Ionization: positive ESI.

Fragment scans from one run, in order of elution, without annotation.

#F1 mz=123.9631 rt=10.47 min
# M/Z;relative abundance
106.0613;360
110.9433;295
123.9627;999

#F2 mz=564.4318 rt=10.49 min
# M/Z;relative abundance
281.2963;216
282.2766;281
282.3051;201
419.0588;99
549.5738;111
561.3145;111
561.3965;131
562.3291;128
562.5636;894
564.4288;999

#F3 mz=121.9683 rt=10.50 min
# M/Z;relative abundance
121.9661;999
122.0649;89
122.0937;159

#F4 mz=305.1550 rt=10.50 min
# M/Z;relative abundance
90.9814;23
120.9870;23
168.0022;17
225.8990;13
236.9582;23
261.8934;15
294.0574;14
303.1264;47
303.1829;18
305.1569;999
